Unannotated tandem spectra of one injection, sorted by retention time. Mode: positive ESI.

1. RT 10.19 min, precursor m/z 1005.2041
| m/z | rel. int. |
|---|---|
| 301.0477 | 40 |
| 355.0587 | 99 |
| 356.0605 | 104 |
| 357.0604 | 85 |
| 358.0597 | 47 |
| 359.0536 | 43 |
| 361.0176 | 39 |
| 371.0953 | 55 |
| 372.0922 | 64 |
| 373.0906 | 80 |
| 431.0821 | 46 |
| 869.2275 | 999 |
| 870.2264 | 828 |
| 871.2266 | 711 |
| 872.2264 | 310 |
| 873.2277 | 136 |
| 874.2267 | 57 |
| 1003.2498 | 245 |

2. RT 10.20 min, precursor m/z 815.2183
| m/z | rel. int. |
|---|---|
| 73.0120 | 114 |
| 147.0408 | 149 |
| 149.0200 | 209 |
| 167.0329 | 208 |
| 221.0658 | 162 |
| 225.0264 | 175 |
| 239.0772 | 410 |
| 281.0387 | 226 |
| 284.9954 | 254 |
| 299.0488 | 621 |
| 300.0495 | 225 |
| 341.0044 | 113 |
| 344.9624 | 110 |
| 355.0606 | 999 |
| 356.0640 | 365 |
| 357.0546 | 133 |
| 359.0207 | 257 |
| 415.0271 | 140 |

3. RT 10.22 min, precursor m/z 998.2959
| m/z | rel. int. |
|---|---|
| 223.0458 | 134 |
| 281.0382 | 95 |
| 284.9969 | 121 |
| 299.0495 | 296 |
| 300.0497 | 89 |
| 341.0079 | 100 |
| 355.0609 | 999 |
| 356.0614 | 324 |
| 357.0588 | 184 |
| 359.0196 | 320 |
| 360.0197 | 102 |
| 371.0930 | 490 |
| 372.0935 | 183 |
| 373.0874 | 120 |
| 429.0828 | 364 |
| 430.0839 | 160 |
| 431.0817 | 100 |
| 445.1156 | 200 |

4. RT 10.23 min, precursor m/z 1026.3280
| m/z | rel. int. |
|---|---|
| 299.0497 | 83 |
| 355.0612 | 129 |
| 359.0187 | 59 |
| 433.0720 | 94 |
| 467.0987 | 284 |
| 468.0989 | 126 |
| 469.0950 | 76 |
| 507.0913 | 245 |
| 508.0922 | 99 |
| 509.0885 | 82 |
| 541.1194 | 999 |
| 542.1188 | 442 |
| 543.1182 | 355 |
| 544.1175 | 99 |
| 581.1107 | 96 |
| 615.1382 | 277 |
| 616.1381 | 140 |
| 617.1375 | 113 |

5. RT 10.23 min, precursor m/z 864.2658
| m/z | rel. int. |
|---|---|
| 223.0455 | 189 |
| 237.0636 | 555 |
| 238.0645 | 106 |
| 281.0390 | 106 |
| 284.9973 | 103 |
| 297.0699 | 82 |
| 299.0504 | 298 |
| 300.0487 | 83 |
| 341.0068 | 90 |
| 355.0622 | 999 |
| 356.0592 | 343 |
| 357.0593 | 213 |
| 359.0198 | 292 |
| 371.0923 | 364 |
| 372.0934 | 140 |
| 373.0836 | 83 |
| 429.0836 | 284 |
| 445.1162 | 118 |

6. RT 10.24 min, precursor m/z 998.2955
| m/z | rel. int. |
|---|---|
| 223.0459 | 146 |
| 281.0373 | 96 |
| 284.9971 | 113 |
| 297.0699 | 82 |
| 299.0497 | 294 |
| 300.0497 | 88 |
| 341.0076 | 112 |
| 355.0607 | 999 |
| 356.0612 | 345 |
| 357.0590 | 180 |
| 359.0195 | 322 |
| 360.0194 | 102 |
| 371.0927 | 492 |
| 372.0940 | 174 |
| 373.0889 | 103 |
| 429.0829 | 343 |
| 430.0841 | 144 |
| 445.1141 | 197 |

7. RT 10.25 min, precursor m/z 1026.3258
| m/z | rel. int. |
|---|---|
| 299.0483 | 91 |
| 355.0611 | 103 |
| 356.0603 | 70 |
| 359.0203 | 70 |
| 429.0829 | 78 |
| 433.0695 | 120 |
| 467.0973 | 307 |
| 468.0962 | 104 |
| 507.0918 | 280 |
| 508.0916 | 102 |
| 541.1193 | 999 |
| 542.1193 | 478 |
| 543.1165 | 293 |
| 544.1190 | 130 |
| 581.1116 | 107 |
| 615.1384 | 264 |
| 616.1422 | 177 |
| 617.1392 | 105 |

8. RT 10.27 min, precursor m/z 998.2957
| m/z | rel. int. |
|---|---|
| 223.0459 | 153 |
| 281.0370 | 111 |
| 284.9958 | 129 |
| 297.0697 | 84 |
| 299.0493 | 300 |
| 341.0075 | 120 |
| 355.0605 | 999 |
| 356.0615 | 353 |
| 357.0585 | 192 |
| 359.0191 | 339 |
| 360.0199 | 108 |
| 371.0921 | 520 |
| 372.0933 | 180 |
| 373.0872 | 111 |
| 429.0830 | 387 |
| 430.0835 | 160 |
| 431.0804 | 85 |
| 445.1147 | 179 |

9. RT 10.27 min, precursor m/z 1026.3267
| m/z | rel. int. |
|---|---|
| 239.0793 | 86 |
| 299.0507 | 138 |
| 355.0614 | 203 |
| 359.0207 | 99 |
| 429.0840 | 99 |
| 433.0716 | 111 |
| 467.0959 | 297 |
| 468.0984 | 115 |
| 507.0905 | 268 |
| 508.0908 | 101 |
| 541.1188 | 999 |
| 542.1187 | 465 |
| 543.1176 | 378 |
| 544.1193 | 108 |
| 581.1120 | 87 |
| 615.1386 | 301 |
| 616.1400 | 167 |
| 617.1372 | 113 |

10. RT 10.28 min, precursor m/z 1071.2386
| m/z | rel. int. |
|---|---|
| 433.0699 | 142 |
| 467.0972 | 232 |
| 468.0976 | 93 |
| 507.0909 | 402 |
| 508.0910 | 158 |
| 541.1184 | 999 |
| 542.1188 | 492 |
| 543.1170 | 314 |
| 544.1171 | 109 |
| 581.1115 | 169 |
| 615.1392 | 267 |
| 616.1401 | 153 |
| 617.1379 | 111 |
| 1003.2521 | 747 |
| 1004.2523 | 695 |
| 1005.2491 | 621 |
| 1006.2502 | 338 |
| 1007.2501 | 164 |

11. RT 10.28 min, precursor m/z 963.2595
| m/z | rel. int. |
|---|---|
| 149.0199 | 241 |
| 167.0323 | 268 |
| 221.0663 | 301 |
| 225.0249 | 344 |
| 239.0783 | 647 |
| 281.0372 | 351 |
| 284.9964 | 166 |
| 299.0493 | 999 |
| 300.0493 | 273 |
| 341.0075 | 247 |
| 355.0606 | 838 |
| 356.0615 | 248 |
| 357.0584 | 176 |
| 359.0199 | 721 |
| 360.0200 | 230 |
| 415.0308 | 317 |
| 429.0832 | 516 |
| 430.0833 | 199 |

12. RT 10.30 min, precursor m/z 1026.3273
| m/z | rel. int. |
|---|---|
| 239.0797 | 87 |
| 299.0496 | 115 |
| 355.0595 | 155 |
| 429.0817 | 68 |
| 433.0688 | 93 |
| 467.0979 | 235 |
| 468.0958 | 91 |
| 469.0947 | 76 |
| 507.0907 | 281 |
| 508.0908 | 105 |
| 541.1187 | 999 |
| 542.1193 | 439 |
| 543.1172 | 304 |
| 544.1179 | 100 |
| 581.1138 | 86 |
| 615.1391 | 293 |
| 616.1389 | 131 |
| 617.1378 | 113 |

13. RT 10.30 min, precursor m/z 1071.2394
| m/z | rel. int. |
|---|---|
| 433.0707 | 118 |
| 467.0968 | 245 |
| 468.0988 | 92 |
| 507.0913 | 421 |
| 508.0923 | 149 |
| 541.1189 | 999 |
| 542.1201 | 495 |
| 543.1166 | 334 |
| 544.1180 | 94 |
| 581.1119 | 155 |
| 615.1387 | 295 |
| 616.1401 | 177 |
| 617.1367 | 112 |
| 1003.2513 | 782 |
| 1004.2525 | 767 |
| 1005.2515 | 617 |
| 1006.2498 | 345 |
| 1007.2519 | 169 |

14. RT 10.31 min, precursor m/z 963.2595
| m/z | rel. int. |
|---|---|
| 149.0198 | 275 |
| 167.0326 | 258 |
| 221.0651 | 280 |
| 225.0256 | 411 |
| 239.0782 | 706 |
| 281.0382 | 317 |
| 299.0493 | 999 |
| 300.0498 | 282 |
| 341.0077 | 182 |
| 355.0612 | 748 |
| 356.0602 | 297 |
| 359.0207 | 660 |
| 360.0204 | 243 |
| 361.0165 | 144 |
| 415.0299 | 295 |
| 429.0825 | 461 |
| 430.0830 | 186 |
| 503.1042 | 199 |

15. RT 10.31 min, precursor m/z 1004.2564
| m/z | rel. int. |
|---|---|
| 223.0457 | 199 |
| 299.0503 | 359 |
| 300.0524 | 188 |
| 301.0467 | 256 |
| 355.0603 | 999 |
| 356.0612 | 717 |
| 357.0588 | 786 |
| 358.0592 | 285 |
| 359.0196 | 349 |
| 360.0193 | 246 |
| 361.0180 | 300 |
| 371.0926 | 403 |
| 372.0937 | 310 |
| 373.0902 | 349 |
| 429.0826 | 264 |
| 430.0827 | 259 |
| 431.0818 | 330 |
| 1004.2509 | 493 |

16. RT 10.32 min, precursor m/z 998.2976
| m/z | rel. int. |
|---|---|
| 223.0462 | 162 |
| 281.0371 | 101 |
| 284.9971 | 130 |
| 299.0497 | 322 |
| 300.0492 | 73 |
| 341.0089 | 99 |
| 355.0608 | 999 |
| 356.0617 | 315 |
| 357.0584 | 167 |
| 359.0204 | 323 |
| 360.0216 | 99 |
| 371.0927 | 409 |
| 372.0940 | 151 |
| 373.0871 | 85 |
| 429.0829 | 353 |
| 430.0844 | 130 |
| 431.0814 | 83 |
| 445.1148 | 141 |

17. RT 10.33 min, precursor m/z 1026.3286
| m/z | rel. int. |
|---|---|
| 355.0618 | 140 |
| 433.0697 | 91 |
| 467.0963 | 227 |
| 468.0986 | 108 |
| 469.0945 | 83 |
| 507.0899 | 290 |
| 508.0901 | 151 |
| 509.0888 | 89 |
| 541.1180 | 999 |
| 542.1221 | 535 |
| 543.1167 | 309 |
| 544.1177 | 107 |
| 581.1124 | 155 |
| 583.1191 | 64 |
| 615.1398 | 411 |
| 616.1411 | 171 |
| 617.1381 | 151 |
| 1023.2200 | 68 |

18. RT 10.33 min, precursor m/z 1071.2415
| m/z | rel. int. |
|---|---|
| 433.0690 | 103 |
| 467.0981 | 197 |
| 468.1017 | 103 |
| 507.0926 | 395 |
| 508.0914 | 139 |
| 541.1185 | 999 |
| 542.1207 | 443 |
| 543.1183 | 310 |
| 581.1113 | 146 |
| 582.1139 | 88 |
| 615.1400 | 249 |
| 616.1373 | 174 |
| 617.1414 | 102 |
| 1003.2510 | 686 |
| 1004.2517 | 712 |
| 1005.2488 | 678 |
| 1006.2524 | 377 |
| 1007.2495 | 157 |

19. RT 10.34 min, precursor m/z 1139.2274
| m/z | rel. int. |
|---|---|
| 541.1183 | 86 |
| 542.1221 | 44 |
| 1003.2524 | 999 |
| 1004.2524 | 762 |
| 1005.2508 | 754 |
| 1006.2514 | 438 |
| 1007.2492 | 238 |
| 1008.2384 | 61 |
| 1009.2445 | 54 |

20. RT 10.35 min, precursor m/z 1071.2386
| m/z | rel. int. |
|---|---|
| 433.0711 | 122 |
| 467.0970 | 296 |
| 468.0996 | 126 |
| 507.0893 | 337 |
| 508.0920 | 232 |
| 509.0847 | 110 |
| 541.1179 | 999 |
| 542.1198 | 530 |
| 543.1159 | 299 |
| 581.1136 | 129 |
| 615.1414 | 301 |
| 616.1393 | 150 |
| 617.1414 | 134 |
| 1003.2513 | 827 |
| 1004.2505 | 795 |
| 1005.2499 | 673 |
| 1006.2513 | 425 |
| 1007.2499 | 203 |

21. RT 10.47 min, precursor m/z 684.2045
| m/z | rel. int. |
|---|---|
| 149.0198 | 137 |
| 167.0323 | 144 |
| 221.0660 | 224 |
| 225.0249 | 308 |
| 239.0783 | 406 |
| 281.0368 | 119 |
| 284.9963 | 182 |
| 299.0487 | 262 |
| 341.0074 | 333 |
| 355.0600 | 591 |
| 356.0609 | 240 |
| 357.0583 | 132 |
| 359.0188 | 999 |
| 360.0196 | 304 |
| 361.0161 | 148 |
| 429.0826 | 681 |
| 430.0826 | 299 |
| 431.0812 | 168 |

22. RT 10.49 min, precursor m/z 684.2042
| m/z | rel. int. |
|---|---|
| 73.0104 | 119 |
| 149.0194 | 205 |
| 167.0321 | 169 |
| 221.0655 | 245 |
| 225.0250 | 331 |
| 239.0786 | 445 |
| 284.9962 | 191 |
| 299.0484 | 280 |
| 341.0079 | 392 |
| 342.0077 | 117 |
| 355.0597 | 673 |
| 356.0600 | 205 |
| 359.0193 | 999 |
| 360.0205 | 310 |
| 361.0171 | 203 |
| 429.0819 | 726 |
| 430.0832 | 289 |
| 431.0810 | 158 |

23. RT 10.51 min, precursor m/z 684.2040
| m/z | rel. int. |
|---|---|
| 149.0203 | 169 |
| 167.0321 | 192 |
| 221.0658 | 229 |
| 225.0247 | 345 |
| 239.0782 | 471 |
| 284.9952 | 199 |
| 299.0486 | 230 |
| 341.0069 | 366 |
| 342.0091 | 132 |
| 355.0603 | 580 |
| 356.0617 | 221 |
| 357.0588 | 118 |
| 359.0189 | 999 |
| 360.0201 | 328 |
| 361.0171 | 202 |
| 429.0822 | 656 |
| 430.0830 | 259 |
| 431.0809 | 155 |

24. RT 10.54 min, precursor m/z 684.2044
| m/z | rel. int. |
|---|---|
| 149.0199 | 200 |
| 167.0325 | 201 |
| 221.0662 | 244 |
| 225.0252 | 373 |
| 239.0782 | 465 |
| 284.9965 | 204 |
| 299.0497 | 270 |
| 341.0077 | 377 |
| 342.0077 | 124 |
| 355.0605 | 648 |
| 356.0611 | 192 |
| 357.0585 | 108 |
| 359.0188 | 999 |
| 360.0197 | 335 |
| 361.0170 | 186 |
| 429.0821 | 713 |
| 430.0830 | 297 |
| 431.0813 | 161 |

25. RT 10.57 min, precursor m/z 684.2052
| m/z | rel. int. |
|---|---|
| 149.0203 | 171 |
| 167.0323 | 179 |
| 221.0663 | 236 |
| 225.0256 | 359 |
| 239.0781 | 398 |
| 284.9965 | 152 |
| 299.0504 | 253 |
| 341.0072 | 290 |
| 342.0081 | 110 |
| 355.0598 | 573 |
| 356.0606 | 170 |
| 357.0583 | 136 |
| 359.0203 | 999 |
| 360.0203 | 327 |
| 361.0182 | 163 |
| 429.0831 | 542 |
| 430.0827 | 296 |
| 431.0799 | 118 |

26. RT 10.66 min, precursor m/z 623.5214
| m/z | rel. int. |
|---|---|
| 158.9392 | 87 |
| 216.9048 | 86 |
| 226.9345 | 197 |
| 289.9230 | 77 |
| 291.9275 | 66 |
| 331.9420 | 127 |
| 351.9475 | 84 |
| 393.9609 | 91 |
| 413.9669 | 100 |
| 415.9622 | 112 |
| 455.9797 | 96 |
| 457.9773 | 73 |
| 475.9881 | 177 |
| 477.9796 | 219 |
| 540.0059 | 643 |
| 558.0137 | 233 |
| 559.1300 | 111 |
| 623.5220 | 999 |

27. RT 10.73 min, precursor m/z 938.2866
| m/z | rel. int. |
|---|---|
| 223.0461 | 128 |
| 237.0630 | 585 |
| 238.0616 | 120 |
| 239.0753 | 101 |
| 284.9945 | 133 |
| 299.0491 | 378 |
| 341.0067 | 133 |
| 355.0603 | 999 |
| 356.0608 | 330 |
| 357.0586 | 185 |
| 359.0188 | 370 |
| 360.0206 | 130 |
| 371.0921 | 357 |
| 372.0925 | 168 |
| 373.0866 | 110 |
| 429.0816 | 365 |
| 430.0834 | 135 |
| 445.1151 | 125 |

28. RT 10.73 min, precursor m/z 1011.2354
| m/z | rel. int. |
|---|---|
| 373.0643 | 137 |
| 447.0860 | 511 |
| 448.0874 | 145 |
| 449.0851 | 86 |
| 467.0989 | 103 |
| 468.0937 | 65 |
| 521.1039 | 146 |
| 541.1196 | 440 |
| 542.1165 | 198 |
| 543.1177 | 120 |
| 615.1400 | 130 |
| 616.1393 | 82 |
| 617.1387 | 80 |
| 943.2452 | 999 |
| 944.2473 | 906 |
| 945.2472 | 645 |
| 946.2457 | 391 |
| 947.2490 | 193 |

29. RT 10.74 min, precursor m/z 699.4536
| m/z | rel. int. |
|---|---|
| 158.9428 | 70 |
| 207.0139 | 21 |
| 223.0438 | 21 |
| 226.9325 | 202 |
| 239.0755 | 22 |
| 285.0000 | 35 |
| 299.0490 | 46 |
| 300.0524 | 26 |
| 355.0621 | 56 |
| 359.0197 | 36 |
| 362.9159 | 50 |
| 429.0824 | 64 |
| 541.1155 | 22 |
| 560.1293 | 40 |
| 609.3956 | 21 |
| 633.1651 | 44 |
| 634.1597 | 53 |
| 699.4537 | 999 |

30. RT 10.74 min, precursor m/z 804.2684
| m/z | rel. int. |
|---|---|
| 158.9393 | 46 |
| 226.9342 | 118 |
| 237.0623 | 999 |
| 238.0619 | 165 |
| 239.0590 | 84 |
| 311.0885 | 80 |
| 541.1109 | 33 |

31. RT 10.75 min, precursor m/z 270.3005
| m/z | rel. int. |
|---|---|
| 100.0792 | 31 |
| 184.1826 | 25 |
| 186.2003 | 347 |
| 187.2019 | 115 |
| 226.2356 | 133 |
| 227.2364 | 28 |
| 270.3011 | 999 |

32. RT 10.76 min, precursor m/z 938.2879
| m/z | rel. int. |
|---|---|
| 223.0452 | 127 |
| 237.0622 | 620 |
| 238.0631 | 141 |
| 281.0373 | 114 |
| 284.9959 | 145 |
| 299.0498 | 327 |
| 341.0082 | 105 |
| 355.0605 | 999 |
| 356.0617 | 357 |
| 357.0583 | 213 |
| 359.0187 | 349 |
| 360.0194 | 121 |
| 361.0182 | 92 |
| 371.0924 | 426 |
| 372.0931 | 158 |
| 429.0827 | 407 |
| 430.0828 | 178 |
| 445.1135 | 162 |

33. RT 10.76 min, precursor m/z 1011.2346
| m/z | rel. int. |
|---|---|
| 373.0637 | 158 |
| 447.0866 | 496 |
| 448.0869 | 169 |
| 449.0826 | 115 |
| 467.0983 | 141 |
| 521.1085 | 144 |
| 522.1058 | 57 |
| 541.1176 | 478 |
| 542.1211 | 215 |
| 543.1216 | 112 |
| 615.1396 | 115 |
| 616.1406 | 77 |
| 943.2467 | 999 |
| 944.2487 | 959 |
| 945.2455 | 812 |
| 946.2470 | 405 |
| 947.2424 | 159 |
| 948.2486 | 65 |

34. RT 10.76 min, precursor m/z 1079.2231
| m/z | rel. int. |
|---|---|
| 943.2466 | 999 |
| 944.2470 | 921 |
| 945.2466 | 715 |
| 946.2443 | 394 |
| 947.2455 | 149 |
| 948.2470 | 77 |

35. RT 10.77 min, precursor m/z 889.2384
| m/z | rel. int. |
|---|---|
| 149.0198 | 176 |
| 167.0328 | 231 |
| 221.0650 | 238 |
| 225.0253 | 290 |
| 239.0782 | 523 |
| 240.0777 | 176 |
| 281.0358 | 224 |
| 299.0481 | 559 |
| 300.0503 | 237 |
| 341.0078 | 283 |
| 355.0607 | 999 |
| 356.0609 | 309 |
| 357.0605 | 147 |
| 359.0186 | 606 |
| 360.0203 | 329 |
| 361.0182 | 175 |
| 429.0819 | 636 |
| 430.0828 | 324 |

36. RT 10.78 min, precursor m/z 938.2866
| m/z | rel. int. |
|---|---|
| 223.0460 | 134 |
| 237.0626 | 628 |
| 238.0636 | 136 |
| 281.0380 | 103 |
| 284.9963 | 147 |
| 299.0495 | 310 |
| 341.0078 | 102 |
| 355.0605 | 999 |
| 356.0610 | 353 |
| 357.0583 | 211 |
| 359.0195 | 372 |
| 360.0197 | 102 |
| 371.0923 | 425 |
| 372.0922 | 163 |
| 429.0825 | 405 |
| 430.0818 | 177 |
| 431.0804 | 88 |
| 445.1143 | 169 |

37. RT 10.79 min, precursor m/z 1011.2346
| m/z | rel. int. |
|---|---|
| 373.0637 | 137 |
| 447.0862 | 544 |
| 448.0863 | 212 |
| 449.0847 | 108 |
| 467.0953 | 96 |
| 521.1083 | 137 |
| 541.1188 | 488 |
| 542.1196 | 246 |
| 543.1172 | 155 |
| 615.1382 | 161 |
| 616.1401 | 75 |
| 617.1395 | 72 |
| 943.2463 | 999 |
| 944.2479 | 972 |
| 945.2460 | 827 |
| 946.2466 | 400 |
| 947.2440 | 178 |
| 948.2476 | 61 |

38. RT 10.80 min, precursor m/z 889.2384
| m/z | rel. int. |
|---|---|
| 149.0197 | 214 |
| 167.0324 | 204 |
| 221.0671 | 269 |
| 225.0254 | 358 |
| 239.0784 | 461 |
| 281.0379 | 144 |
| 284.9967 | 187 |
| 299.0498 | 565 |
| 300.0516 | 147 |
| 341.0079 | 310 |
| 355.0612 | 999 |
| 356.0624 | 296 |
| 357.0586 | 222 |
| 359.0191 | 832 |
| 360.0188 | 237 |
| 361.0200 | 138 |
| 429.0819 | 570 |
| 430.0822 | 257 |

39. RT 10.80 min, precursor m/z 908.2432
| m/z | rel. int. |
|---|---|
| 223.0460 | 215 |
| 281.0383 | 121 |
| 284.9954 | 141 |
| 297.0693 | 114 |
| 299.0482 | 381 |
| 300.0500 | 148 |
| 341.0114 | 80 |
| 355.0605 | 999 |
| 356.0598 | 297 |
| 357.0589 | 167 |
| 359.0174 | 248 |
| 360.0219 | 95 |
| 371.0929 | 457 |
| 372.0918 | 95 |
| 429.0823 | 290 |
| 430.0857 | 100 |
| 431.0804 | 89 |
| 445.1154 | 175 |

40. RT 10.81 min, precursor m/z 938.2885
| m/z | rel. int. |
|---|---|
| 223.0460 | 129 |
| 237.0625 | 627 |
| 238.0634 | 131 |
| 281.0374 | 98 |
| 284.9963 | 131 |
| 299.0490 | 320 |
| 341.0080 | 106 |
| 355.0605 | 999 |
| 356.0609 | 350 |
| 357.0590 | 191 |
| 359.0189 | 361 |
| 360.0187 | 110 |
| 371.0920 | 388 |
| 372.0933 | 142 |
| 429.0828 | 371 |
| 430.0834 | 162 |
| 431.0813 | 92 |
| 445.1137 | 134 |

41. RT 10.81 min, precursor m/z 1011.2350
| m/z | rel. int. |
|---|---|
| 373.0641 | 111 |
| 447.0860 | 487 |
| 448.0873 | 190 |
| 449.0840 | 99 |
| 467.0961 | 113 |
| 521.1075 | 131 |
| 522.1072 | 70 |
| 541.1182 | 444 |
| 542.1172 | 221 |
| 543.1176 | 144 |
| 615.1373 | 113 |
| 616.1412 | 69 |
| 943.2471 | 999 |
| 944.2470 | 843 |
| 945.2450 | 704 |
| 946.2449 | 391 |
| 947.2452 | 147 |
| 948.2409 | 48 |

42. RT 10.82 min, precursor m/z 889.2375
| m/z | rel. int. |
|---|---|
| 73.0107 | 141 |
| 149.0201 | 267 |
| 167.0324 | 240 |
| 221.0658 | 246 |
| 225.0252 | 284 |
| 239.0779 | 611 |
| 281.0384 | 205 |
| 284.9956 | 205 |
| 299.0494 | 555 |
| 341.0075 | 232 |
| 355.0604 | 999 |
| 356.0601 | 280 |
| 359.0194 | 859 |
| 360.0193 | 282 |
| 415.0296 | 155 |
| 429.0824 | 598 |
| 430.0831 | 295 |
| 431.0795 | 135 |

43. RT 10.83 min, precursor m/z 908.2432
| m/z | rel. int. |
|---|---|
| 223.0443 | 362 |
| 224.0458 | 77 |
| 281.0356 | 76 |
| 284.9971 | 202 |
| 297.0683 | 95 |
| 299.0501 | 283 |
| 300.0482 | 74 |
| 355.0605 | 999 |
| 356.0600 | 468 |
| 357.0581 | 139 |
| 359.0182 | 298 |
| 360.0165 | 92 |
| 371.0924 | 322 |
| 372.0932 | 166 |
| 373.0829 | 109 |
| 429.0803 | 228 |
| 430.0799 | 154 |
| 445.1170 | 84 |

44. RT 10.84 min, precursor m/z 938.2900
| m/z | rel. int. |
|---|---|
| 223.0455 | 117 |
| 237.0619 | 628 |
| 238.0636 | 150 |
| 239.0742 | 97 |
| 281.0370 | 108 |
| 284.9955 | 153 |
| 299.0488 | 343 |
| 341.0080 | 119 |
| 355.0606 | 999 |
| 356.0614 | 360 |
| 357.0598 | 199 |
| 359.0198 | 381 |
| 360.0191 | 117 |
| 371.0927 | 345 |
| 372.0935 | 134 |
| 429.0834 | 331 |
| 430.0834 | 159 |
| 445.1145 | 124 |

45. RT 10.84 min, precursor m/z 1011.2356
| m/z | rel. int. |
|---|---|
| 373.0646 | 138 |
| 447.0850 | 544 |
| 448.0894 | 140 |
| 449.0822 | 117 |
| 467.0997 | 110 |
| 521.1062 | 117 |
| 541.1192 | 400 |
| 542.1210 | 232 |
| 543.1152 | 139 |
| 615.1414 | 129 |
| 616.1381 | 67 |
| 617.1361 | 65 |
| 943.2476 | 999 |
| 944.2468 | 805 |
| 945.2475 | 704 |
| 946.2472 | 378 |
| 947.2444 | 119 |
| 948.2531 | 51 |

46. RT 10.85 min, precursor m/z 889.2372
| m/z | rel. int. |
|---|---|
| 149.0186 | 232 |
| 167.0328 | 228 |
| 221.0664 | 218 |
| 225.0270 | 284 |
| 239.0796 | 427 |
| 284.9951 | 169 |
| 299.0490 | 471 |
| 300.0508 | 189 |
| 341.0083 | 261 |
| 355.0614 | 999 |
| 356.0639 | 350 |
| 357.0579 | 234 |
| 359.0182 | 921 |
| 360.0180 | 179 |
| 361.0155 | 200 |
| 429.0817 | 487 |
| 430.0827 | 206 |
| 431.0793 | 165 |

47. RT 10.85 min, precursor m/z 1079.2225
| m/z | rel. int. |
|---|---|
| 299.0495 | 260 |
| 355.0601 | 649 |
| 356.0629 | 514 |
| 357.0587 | 679 |
| 358.0620 | 302 |
| 359.0235 | 224 |
| 361.0174 | 217 |
| 371.0923 | 294 |
| 372.0941 | 276 |
| 373.0890 | 405 |
| 430.0836 | 253 |
| 431.0806 | 295 |
| 943.2483 | 999 |
| 944.2458 | 818 |
| 945.2438 | 682 |
| 946.2420 | 395 |
| 947.2510 | 204 |
| 1077.2656 | 577 |

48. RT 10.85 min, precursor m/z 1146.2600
| m/z | rel. int. |
|---|---|
| 467.0943 | 237 |
| 468.0976 | 103 |
| 507.0899 | 115 |
| 541.1190 | 999 |
| 542.1198 | 481 |
| 543.1163 | 348 |
| 544.1155 | 117 |
| 581.1125 | 318 |
| 582.1111 | 173 |
| 583.1097 | 120 |
| 615.1379 | 404 |
| 616.1387 | 190 |
| 617.1362 | 154 |
| 1077.2699 | 737 |
| 1078.2690 | 728 |
| 1079.2697 | 671 |
| 1080.2667 | 371 |
| 1081.2660 | 202 |

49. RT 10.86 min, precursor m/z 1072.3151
| m/z | rel. int. |
|---|---|
| 223.0462 | 128 |
| 281.0386 | 97 |
| 284.9973 | 100 |
| 299.0497 | 270 |
| 341.0081 | 96 |
| 355.0606 | 999 |
| 356.0619 | 292 |
| 357.0591 | 170 |
| 359.0190 | 293 |
| 360.0210 | 98 |
| 371.0925 | 462 |
| 372.0933 | 188 |
| 373.0892 | 93 |
| 429.0832 | 388 |
| 430.0821 | 129 |
| 431.0809 | 83 |
| 445.1139 | 175 |
| 446.1162 | 87 |

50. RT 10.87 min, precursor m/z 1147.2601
| m/z | rel. int. |
|---|---|
| 467.0969 | 270 |
| 507.0919 | 122 |
| 541.1187 | 999 |
| 542.1202 | 543 |
| 543.1168 | 324 |
| 544.1188 | 118 |
| 581.1118 | 348 |
| 582.1135 | 208 |
| 583.1102 | 130 |
| 615.1391 | 331 |
| 616.1398 | 202 |
| 617.1374 | 115 |
| 655.1306 | 141 |
| 1077.2720 | 759 |
| 1078.2710 | 822 |
| 1079.2686 | 655 |
| 1080.2687 | 435 |
| 1081.2664 | 223 |

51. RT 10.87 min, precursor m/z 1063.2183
| m/z | rel. int. |
|---|---|
| 239.0800 | 9 |
| 299.0520 | 12 |
| 300.0462 | 10 |
| 355.0606 | 22 |
| 356.0599 | 16 |
| 357.0585 | 14 |
| 360.0239 | 14 |
| 361.0255 | 8 |
| 371.0888 | 19 |
| 372.0949 | 9 |
| 400.9777 | 8 |
| 419.9922 | 8 |
| 430.0874 | 10 |
| 475.9966 | 15 |
| 489.0548 | 13 |
| 564.0729 | 9 |
| 638.0928 | 9 |
| 1063.2169 | 999 |

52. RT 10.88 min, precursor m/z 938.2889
| m/z | rel. int. |
|---|---|
| 223.0464 | 99 |
| 237.0625 | 581 |
| 238.0667 | 112 |
| 239.0597 | 81 |
| 284.9967 | 148 |
| 299.0487 | 314 |
| 300.0484 | 66 |
| 341.0087 | 79 |
| 355.0598 | 999 |
| 356.0610 | 326 |
| 357.0586 | 115 |
| 359.0186 | 221 |
| 371.0945 | 428 |
| 373.0845 | 91 |
| 415.0257 | 70 |
| 429.0840 | 349 |
| 430.0772 | 120 |
| 445.1203 | 63 |

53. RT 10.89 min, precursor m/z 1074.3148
| m/z | rel. int. |
|---|---|
| 223.0459 | 104 |
| 281.0369 | 101 |
| 284.9968 | 108 |
| 297.0700 | 83 |
| 299.0494 | 286 |
| 341.0067 | 85 |
| 355.0602 | 999 |
| 356.0609 | 328 |
| 357.0584 | 195 |
| 359.0191 | 310 |
| 360.0207 | 86 |
| 371.0927 | 440 |
| 372.0931 | 156 |
| 373.0859 | 101 |
| 429.0822 | 339 |
| 430.0839 | 134 |
| 431.0797 | 87 |
| 445.1136 | 170 |

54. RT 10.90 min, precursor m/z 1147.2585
| m/z | rel. int. |
|---|---|
| 467.0975 | 241 |
| 507.0915 | 128 |
| 541.1185 | 999 |
| 542.1189 | 481 |
| 543.1160 | 303 |
| 544.1158 | 121 |
| 581.1111 | 358 |
| 582.1126 | 158 |
| 583.1121 | 145 |
| 615.1383 | 325 |
| 616.1394 | 189 |
| 617.1382 | 136 |
| 655.1335 | 138 |
| 1077.2720 | 679 |
| 1078.2715 | 719 |
| 1079.2692 | 645 |
| 1080.2705 | 393 |
| 1081.2686 | 212 |

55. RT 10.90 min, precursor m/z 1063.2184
| m/z | rel. int. |
|---|---|
| 167.0356 | 9 |
| 282.0364 | 10 |
| 343.0022 | 9 |
| 355.0635 | 16 |
| 356.0705 | 9 |
| 357.0539 | 8 |
| 360.0168 | 8 |
| 400.9838 | 8 |
| 420.9839 | 11 |
| 504.1195 | 8 |
| 565.0764 | 9 |
| 1063.2191 | 999 |

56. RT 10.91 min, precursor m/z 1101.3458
| m/z | rel. int. |
|---|---|
| 299.0488 | 100 |
| 355.0614 | 151 |
| 356.0624 | 82 |
| 467.0961 | 289 |
| 468.0980 | 133 |
| 469.0957 | 79 |
| 507.0898 | 88 |
| 541.1179 | 999 |
| 542.1169 | 492 |
| 543.1181 | 273 |
| 544.1139 | 152 |
| 581.1119 | 240 |
| 582.1113 | 121 |
| 583.1122 | 107 |
| 615.1398 | 340 |
| 616.1415 | 195 |
| 617.1390 | 105 |
| 655.1288 | 104 |

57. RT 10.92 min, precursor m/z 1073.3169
| m/z | rel. int. |
|---|---|
| 223.0461 | 110 |
| 281.0380 | 96 |
| 284.9968 | 98 |
| 299.0501 | 309 |
| 341.0071 | 110 |
| 355.0606 | 999 |
| 356.0624 | 321 |
| 357.0600 | 200 |
| 359.0199 | 308 |
| 360.0201 | 103 |
| 371.0932 | 460 |
| 372.0930 | 165 |
| 373.0863 | 104 |
| 429.0829 | 345 |
| 430.0841 | 135 |
| 431.0825 | 89 |
| 445.1131 | 191 |
| 446.1150 | 82 |

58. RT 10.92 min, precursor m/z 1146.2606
| m/z | rel. int. |
|---|---|
| 467.0984 | 263 |
| 468.0972 | 110 |
| 541.1187 | 999 |
| 542.1194 | 394 |
| 543.1174 | 348 |
| 544.1185 | 109 |
| 581.1131 | 322 |
| 582.1124 | 173 |
| 583.1114 | 139 |
| 615.1384 | 361 |
| 616.1406 | 190 |
| 617.1390 | 135 |
| 655.1342 | 137 |
| 1077.2710 | 717 |
| 1078.2723 | 718 |
| 1079.2715 | 696 |
| 1080.2719 | 432 |
| 1081.2665 | 215 |

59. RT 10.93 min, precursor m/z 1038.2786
| m/z | rel. int. |
|---|---|
| 149.0197 | 161 |
| 167.0327 | 168 |
| 221.0666 | 285 |
| 225.0247 | 262 |
| 239.0787 | 617 |
| 281.0373 | 260 |
| 284.9960 | 120 |
| 299.0493 | 738 |
| 300.0490 | 209 |
| 355.0610 | 999 |
| 356.0612 | 383 |
| 357.0586 | 179 |
| 359.0202 | 389 |
| 360.0210 | 117 |
| 415.0293 | 271 |
| 429.0829 | 329 |
| 430.0830 | 130 |
| 503.1038 | 127 |

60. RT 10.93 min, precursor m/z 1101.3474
| m/z | rel. int. |
|---|---|
| 239.0783 | 70 |
| 299.0486 | 94 |
| 355.0607 | 119 |
| 356.0610 | 105 |
| 467.0976 | 296 |
| 468.0965 | 97 |
| 469.0991 | 80 |
| 541.1177 | 999 |
| 542.1199 | 547 |
| 543.1190 | 317 |
| 544.1155 | 145 |
| 581.1112 | 227 |
| 582.1138 | 126 |
| 583.1099 | 119 |
| 615.1376 | 272 |
| 616.1380 | 182 |
| 617.1330 | 105 |
| 655.1331 | 97 |

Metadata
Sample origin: Rivulariaceae (cyanobacteria)
Mass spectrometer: maXis
Method: C18 reversed phase LC-MS/MS, maXis Q-TOF, ESI
Study: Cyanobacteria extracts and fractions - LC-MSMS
